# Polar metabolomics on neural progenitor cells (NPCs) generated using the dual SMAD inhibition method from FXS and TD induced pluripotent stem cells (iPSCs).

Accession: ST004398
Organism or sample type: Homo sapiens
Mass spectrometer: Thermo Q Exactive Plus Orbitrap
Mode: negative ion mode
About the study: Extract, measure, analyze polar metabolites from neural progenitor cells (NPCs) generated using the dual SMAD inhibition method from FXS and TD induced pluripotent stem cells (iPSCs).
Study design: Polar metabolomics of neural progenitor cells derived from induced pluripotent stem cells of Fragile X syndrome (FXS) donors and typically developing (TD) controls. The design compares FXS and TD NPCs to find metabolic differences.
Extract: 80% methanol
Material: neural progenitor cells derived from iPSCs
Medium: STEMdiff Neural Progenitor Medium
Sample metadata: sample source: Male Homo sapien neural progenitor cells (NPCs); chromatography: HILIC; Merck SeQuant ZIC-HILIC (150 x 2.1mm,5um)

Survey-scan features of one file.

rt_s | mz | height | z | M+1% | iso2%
51 | 94.003 | 1.4e6 | - | - | -
51 | 108.055 | 1.4e6 | - | - | -
51 | 111.019 | 1.4e6 | - | - | -
51 | 164.046 | 1.4e6 | - | - | -
51 | 138.030 | 1.3e6 | - | - | -
51 | 158.046 | 1.3e6 | - | - | -
57 | 106.040 | 5.3e7 | - | - | -
57 | 107.035 | 2.1e7 | - | - | -
57 | 138.066 | 1.8e6 | - | - | -
58 | 109.039 | 1.2e7 | - | - | -
58 | 82.028 | 5.0e6 | 1 | 4 | -
58 | 100.998 | 2.3e6 | - | - | -
58 | 110.035 | 2.1e6 | - | - | -
58 | 86.023 | 2.0e6 | - | - | -
65 | 106.040 | 4.6e7 | - | - | -
65 | 132.055 | 9.0e6 | - | - | -
65 | 133.051 | 3.1e6 | - | - | -
65 | 121.051 | 3.0e6 | - | - | -
65 | 89.023 | 1.9e6 | - | - | -
67 | 83.024 | 1.5e7 | - | - | -
67 | 81.044 | 2.8e6 | - | - | -
71 | 130.040 | 3.4e6 | - | - | -
74 | 109.039 | 1.1e7 | - | - | -
74 | 92.024 | 4.3e6 | - | - | -
74 | 134.035 | 4.2e6 | - | - | -
74 | 121.051 | 3.2e6 | - | - | -
74 | 86.023 | 2.2e6 | - | - | -
74 | 138.066 | 1.9e6 | - | - | -
75 | 122.035 | 3.2e6 | 1 | 5 | -
75 | 82.040 | 3.0e6 | - | - | -
75 | 108.055 | 1.4e6 | - | - | -
81 | 109.039 | 1.1e7 | - | - | -
81 | 132.056 | 9.2e6 | - | - | -
81 | 81.044 | 3.4e6 | - | - | -
81 | 121.051 | 3.3e6 | - | - | -
81 | 86.023 | 2.4e6 | - | - | -
81 | 100.998 | 1.7e6 | - | - | -
87 | 136.050 | 3.2e6 | - | - | -
90 | 89.023 | 1.8e6 | - | - | -
91 | 83.024 | 1.3e7 | - | - | -
